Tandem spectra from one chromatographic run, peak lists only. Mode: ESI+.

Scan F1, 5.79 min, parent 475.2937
307.098 999
363.163 869
251.034 715
364.169 191
252.037 134
308.106 129
419.225 57
337.262 33
473.335 33
371.210 32
83.057 28
325.105 26
149.109 21
106.051 20
420.224 20
475.290 19

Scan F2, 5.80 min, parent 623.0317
623.032 999
540.005 958
477.986 359
558.016 291
475.989 209
455.983 183
393.964 181
415.967 124
413.971 111
331.945 96
541.008 95
351.952 76
457.976 65
289.932 63
353.948 60
290.913 44

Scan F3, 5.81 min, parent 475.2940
307.099 999
363.164 992
251.034 956
308.101 252
252.036 200
364.165 115
473.332 90
419.225 74
371.210 72
133.997 63
194.981 61
337.263 61
473.254 59
159.097 55
95.057 54

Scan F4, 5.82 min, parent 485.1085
485.110 999
483.346 122
132.964 109
213.110 106
140.047 101

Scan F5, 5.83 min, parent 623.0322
623.032 999
540.005 918
477.985 337
558.016 274
393.963 194
475.990 166
455.984 147
413.969 131
415.966 129
331.945 101
541.004 86
351.951 79
289.932 75
457.980 74
353.948 55
125.968 55
395.961 46
478.985 44
333.942 42
373.958 41
290.916 38

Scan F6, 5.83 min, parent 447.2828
447.280 999
444.328 234
427.312 79
445.341 50
445.259 42
133.078 40
367.288 36
339.222 36
109.076 35
143.066 35
184.961 34
151.126 33
121.075 32
275.150 31

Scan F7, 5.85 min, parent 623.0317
623.033 999
540.004 968
477.987 295
558.014 285
393.965 203
475.990 202
455.984 185
415.967 177
413.970 110
331.944 103
541.008 98
289.932 73
457.980 73
351.951 70
269.923 54
478.985 42
290.915 41

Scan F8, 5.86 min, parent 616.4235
379.331 999
540.002 915
558.013 506
477.985 360
159.097 338
380.329 278
455.987 278
253.181 271
145.078 253
413.972 249
125.108 235
475.985 210
309.244 202
161.112 197
393.962 170
351.948 168
295.228 156
83.055 153
289.933 153
381.337 137
255.198 132
613.405 128
457.972 122
133.079 106
415.964 106
147.095 105
227.167 95
199.129 93
614.456 92
331.951 90
126.113 89
201.147 83
373.954 80
109.072 79
287.941 79
329.952 77

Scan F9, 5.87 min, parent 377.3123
157.081 999
377.312 928
159.096 821
95.058 142
107.059 142
237.148 105
183.101 99
253.185 90
142.054 87
158.085 86
155.063 84
171.097 84
197.114 82
93.044 79
252.172 73
160.100 69
254.180 67
133.075 65
135.094 65
169.080 62
123.096 60
161.112 48
251.163 48

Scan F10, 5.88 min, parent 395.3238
211.132 999
253.181 705
251.166 668
377.313 650
69.039 586
199.130 577
157.080 557
213.146 420
185.113 413
197.115 405
159.095 398
395.324 350
293.217 345
121.077 332
183.098 329
169.082 316
171.097 303
83.057 294
311.227 289
223.133 279
209.117 269
145.079 267
187.131 252
252.168 251
269.178 234
225.146 230
181.084 219
307.233 201
229.146 197
107.061 193
143.064 193
155.062 171
173.112 165
217.143 160
129.047 159
196.106 159

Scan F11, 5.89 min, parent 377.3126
157.080 999
377.313 529
159.097 521
158.082 127
149.111 120
171.099 107
251.166 70
142.054 63
183.095 48
121.076 44
107.058 41
135.095 40
211.131 40
252.177 38
93.041 36
160.099 32
197.112 32
147.093 31
155.064 31
143.064 29
109.075 28
209.116 27
123.092 26
133.077 26
81.039 25
199.128 24
195.097 23
83.061 22
150.112 21
163.128 20
196.104 19
79.024 18
115.033 18
253.181 17
237.151 17
131.063 16

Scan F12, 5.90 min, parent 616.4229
540.003 999
379.328 661
558.019 359
477.987 344
393.964 282
475.992 265
455.984 228
253.178 173
415.970 156
413.977 155
331.946 147
145.079 145
159.095 127
351.951 124
220.069 119
380.329 106
309.247 101
125.106 100
149.111 94
121.078 83
109.075 77
161.111 76
135.096 74
381.340 73
602.024 73
311.937 72
391.970 68
201.145 68
269.210 65
287.933 62
123.095 60
69.040 58
227.166 58
255.195 58
177.143 57
613.378 57

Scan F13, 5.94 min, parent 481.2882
481.288 999
355.218 451
356.221 101
373.227 37
461.205 30
184.961 22
337.260 18
357.230 15
479.356 15
134.979 13

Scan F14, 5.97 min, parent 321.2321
179.123 999
321.232 420
123.057 174
107.058 158
265.168 136
193.144 76
167.122 68
93.042 64
119.062 56
191.124 52
163.127 51
95.057 50
97.039 49
145.081 47
319.117 45
125.035 45
135.056 45
215.124 44
319.163 44

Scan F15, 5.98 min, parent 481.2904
481.286 999
355.217 614
356.225 89
479.313 71
337.270 59
163.053 49
93.042 48
124.912 46
153.071 44
461.205 42
479.224 41
105.044 37
111.053 36
197.118 35

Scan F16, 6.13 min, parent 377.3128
159.096 999
157.080 877
251.164 580
252.175 579
377.314 498
145.079 296
253.182 288
131.063 281
197.114 279
237.152 277
155.064 274
183.099 266
209.115 257
69.039 243
211.133 236
195.100 210
169.081 207
107.061 184
239.164 181
161.111 179
147.096 173
171.096 172
133.079 161
223.135 150
199.132 149
236.134 140
128.039 131
156.074 131
182.093 130
225.149 129
93.043 126
135.094 123
143.064 121
198.120 118
109.072 112
181.081 111

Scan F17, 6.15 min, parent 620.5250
300.279 999
620.524 832
282.267 614
540.004 559
477.987 228
301.282 205
558.015 194
283.271 145
475.989 128
393.964 123
455.983 112
364.277 110
413.970 91
415.968 69
541.004 68
331.944 65
351.954 55
270.267 50
252.256 42
289.933 40
320.284 37
264.256 37
365.281 36
318.269 33
457.975 32
333.942 29
353.945 26
576.533 26
395.960 26
269.926 25
373.953 25
478.985 25
329.951 24
602.512 24
274.921 23
416.953 23

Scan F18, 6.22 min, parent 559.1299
559.128 999
301.202 106
357.064 40
302.205 34
225.044 25
226.028 24
557.417 23
557.353 22
285.998 20
132.079 20
284.036 18
176.047 18

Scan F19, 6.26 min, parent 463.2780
463.278 999
355.216 355
356.220 85
373.227 18
357.224 18
131.025 6
428.357 5
374.230 5

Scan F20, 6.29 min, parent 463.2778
463.277 999
355.216 360
356.220 194
217.110 69
81.041 64
461.356 51
163.054 48
213.143 46
133.079 42
209.074 42

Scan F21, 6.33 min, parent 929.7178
476.346 999
97.994 900
477.352 397
379.329 276
380.327 75
253.181 75
125.108 57
478.350 50
494.358 46
98.995 46
145.079 40
309.251 32
510.482 26
159.093 23
355.211 23
481.291 21
337.267 21
126.112 20
231.198 19
295.230 19
184.048 19
157.081 16
149.111 16
927.646 16
926.629 15
333.064 15
163.124 14
511.494 13
925.650 13
401.311 13
310.249 13
474.320 12
315.223 12
754.561 12
843.493 12

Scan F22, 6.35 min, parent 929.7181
476.346 999
97.994 581
477.351 320
379.327 316
380.331 113
125.108 76
478.355 67
253.179 52
926.654 48
494.358 44
309.247 34
927.657 33
315.225 32
381.339 29
495.359 27
925.657 26
295.234 26
355.213 23
123.094 21
310.246 19
133.076 18
69.039 18
481.294 17
159.098 16
98.995 16
316.229 15
145.081 15
255.200 14
510.484 14
147.095 13
859.485 13
254.184 12
245.206 12

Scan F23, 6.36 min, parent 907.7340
379.328 999
380.333 297
125.108 197
253.182 127
451.311 53
145.080 45
309.245 42
381.333 41
159.094 37
83.056 36
295.232 36
766.541 33
199.132 30
163.127 27
453.321 26
69.039 26
227.161 25
123.090 25
255.192 23
184.052 21
185.112 21
310.251 21
296.238 20
147.095 20
149.111 20
213.148 19
767.554 18
201.143 17
271.230 17
281.209 17
131.063 16
133.080 16
337.261 15
905.636 15
151.130 13
254.184 13

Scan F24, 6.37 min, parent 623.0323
623.032 999
540.004 758
477.986 284
558.014 230
475.989 151
393.964 145
455.983 133
415.966 100
413.970 83
541.007 81
331.945 71
351.952 66
289.932 57
457.980 41

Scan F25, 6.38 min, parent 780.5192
639.499 999
359.250 510
640.502 507
303.220 250
360.254 127
641.504 115
175.128 106
304.224 55
337.264 55
737.478 55
780.519 52
306.267 46
163.988 45
261.170 42
619.473 39
475.243 36
597.482 30
341.239 29
377.260 28
760.491 26
263.225 25
738.479 24
620.471 23
205.140 22
361.257 22
457.228 21
761.489 21
133.078 21
346.264 21
637.481 20
179.125 20
275.226 20
717.445 19
120.943 19
176.132 17
203.112 17

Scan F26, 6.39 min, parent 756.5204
597.486 999
598.492 465
317.238 111
599.495 107
261.207 61
135.094 44
337.263 40
263.222 37
318.238 27
149.110 25
600.506 23
304.253 22
161.113 20
264.229 20
306.269 19
738.509 18
107.059 18
133.079 16
95.059 15
173.111 15
739.513 15
131.061 14
754.542 14
109.077 14
147.092 14
175.127 14
245.213 14
613.479 12
184.057 11
753.527 11
335.249 11
201.148 11
105.044 10
243.197 10

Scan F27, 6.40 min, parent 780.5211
639.498 999
359.250 523
640.502 513
303.221 305
360.254 151
641.507 124
175.129 96
337.264 64
304.224 64
306.268 54
780.519 43
475.242 40
341.240 40
737.477 39
261.172 38
179.124 30
205.141 28
377.261 27
361.260 26
738.482 25
275.224 21
139.089 20
176.132 20
338.268 19
203.112 19
263.224 18
642.510 18
319.217 17
305.233 17
285.210 16
346.264 16
133.078 15
185.100 15
518.285 14
342.242 14
95.058 13

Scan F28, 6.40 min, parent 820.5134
661.481 999
802.501 817
163.988 636
803.505 472
662.485 469
759.461 311
760.463 163
120.942 140
804.507 115
663.490 113
639.500 105
359.249 100
184.054 83
679.492 73
439.215 64
303.220 61
640.502 59
360.255 35
680.492 34
761.463 31
805.498 24
145.975 23
440.215 23
479.219 21
164.991 20
766.546 19
182.000 19
664.478 19
464.326 16
463.313 15
641.509 14
513.350 14
654.374 13
820.518 13
767.549 12
784.486 12

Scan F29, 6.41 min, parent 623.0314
623.031 999
540.005 843
477.986 287
558.016 264
475.989 184
393.964 184
455.983 155
415.967 144
413.971 108
541.004 107
331.945 92
457.976 66
289.933 64
351.949 50
290.916 49
478.987 38

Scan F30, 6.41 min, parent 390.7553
303.222 999
321.232 949
179.124 855
377.261 734
233.175 582
320.242 471
306.268 372
322.236 206
378.265 202
304.225 200
320.744 167
95.059 163
205.141 138
234.178 131
275.224 103
81.041 97
307.271 97
98.957 97
135.056 94
109.075 91
133.077 89
123.058 79
191.127 72
359.254 72
121.078 71
177.109 71
305.225 66
235.158 64
265.166 60
177.144 55
107.058 52
337.264 49
161.110 48
98.031 47
323.239 46
187.128 46

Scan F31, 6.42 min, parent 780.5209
639.498 999
359.250 592
640.502 452
303.221 384
360.253 169
175.129 137
641.507 110
304.225 75
337.264 67
306.268 64
780.520 52
475.242 50
179.123 50
261.172 45
341.240 45
737.479 42
377.261 38
361.259 33
205.143 31
760.492 31
139.089 31
163.988 30
263.224 29
203.110 27
243.160 27
275.225 23
133.077 21
346.265 20
619.469 19
738.476 18
457.230 17
642.508 17
597.491 16
119.062 16
305.235 16
518.281 16

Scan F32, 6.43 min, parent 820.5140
661.480 999
802.501 677
163.988 531
662.484 422
803.507 404
759.462 354
184.055 216
120.942 182
760.465 157
359.249 125
663.489 107
804.505 105
639.500 104
640.505 76
679.492 74
303.220 61
761.468 55
207.980 49
439.214 42
681.515 40
305.234 39
664.495 36
479.221 33
360.254 32
805.506 32
497.227 24
680.499 24
818.547 24
784.483 22
164.989 22
185.057 21
766.537 21
682.525 19
513.349 18
306.236 17
175.134 15

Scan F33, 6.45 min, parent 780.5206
639.498 999
359.250 618
640.501 564
303.221 396
360.253 179
175.129 118
641.501 96
304.223 84
306.268 80
337.264 79
780.523 54
261.171 53
163.988 44
597.486 42
263.225 41
179.123 41
119.061 39
636.469 36
475.240 32
737.478 32
123.094 31
377.259 30
642.511 28
203.110 28
95.058 27
778.506 27
361.260 27
133.077 27
120.942 26
738.478 25
275.223 25
184.055 24
619.469 24
285.209 24
457.234 23
620.470 23

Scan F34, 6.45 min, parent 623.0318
623.031 999
540.003 921
477.985 316
558.014 277
393.964 205
475.990 187
455.981 145
413.971 129
331.943 94
541.005 89
415.967 77
351.953 54
289.930 51
457.976 51
269.923 47
287.936 45

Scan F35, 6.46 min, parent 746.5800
276.255 999
548.501 429
259.227 352
272.245 338
530.489 288
277.242 230
531.494 229
368.305 182
559.465 143
549.508 141
184.053 137
653.491 115
121.075 113
294.264 109
567.518 102
105.046 101
260.232 101
161.113 96
95.056 95
566.504 94
107.058 85
710.555 70
730.571 69
122.074 69
278.241 67
550.514 66
123.032 65
743.500 60
310.263 59
133.078 57
314.258 55
461.250 54
273.245 54
323.137 52
711.569 49
518.492 48

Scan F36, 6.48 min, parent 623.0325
623.032 999
540.004 824
477.985 361
558.015 272
393.964 226
475.990 199
455.982 184
559.449 158
577.461 133
415.965 120
413.970 117
149.110 111
331.945 110
175.129 109
121.077 100
531.453 97
541.008 91
560.456 80
177.144 68
351.951 65
193.140 64
457.981 64
513.446 47
289.929 44
163.128 40
189.144 39
161.111 38
477.366 37
221.137 37
333.943 37
353.949 37
578.467 36

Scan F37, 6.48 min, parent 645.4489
645.448 999
490.457 133
508.469 130
250.239 109
282.231 38
509.474 30
491.467 25
472.448 15
460.450 13
262.240 13
251.242 11
258.229 11
643.427 8
133.077 8
391.299 7
588.408 6
177.069 6
642.416 6
643.599 5

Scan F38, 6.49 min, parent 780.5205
639.498 999
640.502 470
359.249 446
303.221 329
360.251 137
175.128 119
641.502 111
184.055 83
337.263 79
475.245 76
306.269 73
780.521 73
304.228 67
777.572 57
667.427 53
261.171 53
139.089 52
147.096 50
778.493 47
179.125 45
597.485 43
95.058 42
185.099 37
738.483 36
645.454 35
207.980 35
518.283 33
203.125 31
777.500 30
319.216 30
737.469 30
760.501 30
341.239 29
525.212 29
263.225 29
361.267 29

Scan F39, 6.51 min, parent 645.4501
645.451 999
490.458 309
508.469 289
250.238 185
643.445 76
491.467 74
282.236 52
509.477 51
642.435 46
460.446 39
259.229 34
171.097 33
109.038 33
253.038 31
588.436 31
176.046 30
391.300 28

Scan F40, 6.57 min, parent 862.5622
679.491 999
803.486 623
680.496 569
862.560 512
661.478 266
804.489 265
662.485 118
681.501 99
146.960 91
805.496 77
184.055 45
86.069 37
639.510 31
682.519 29
785.469 25
663.501 22
640.496 20
859.584 19
437.186 18
657.523 17
658.511 16
859.647 16
359.251 15
185.058 15
531.401 14
786.477 13
179.014 13
806.491 13
437.327 12
137.112 12
431.157 12
406.330 11
439.211 11
303.224 10
559.500 10

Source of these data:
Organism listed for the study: Several mushrooms species
Acquired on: impact HD
Setting: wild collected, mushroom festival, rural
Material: mushroom fruiting body tissue
Extract: methanol
Dataset: Mount Pisgah Mushrooms 2019 Samples
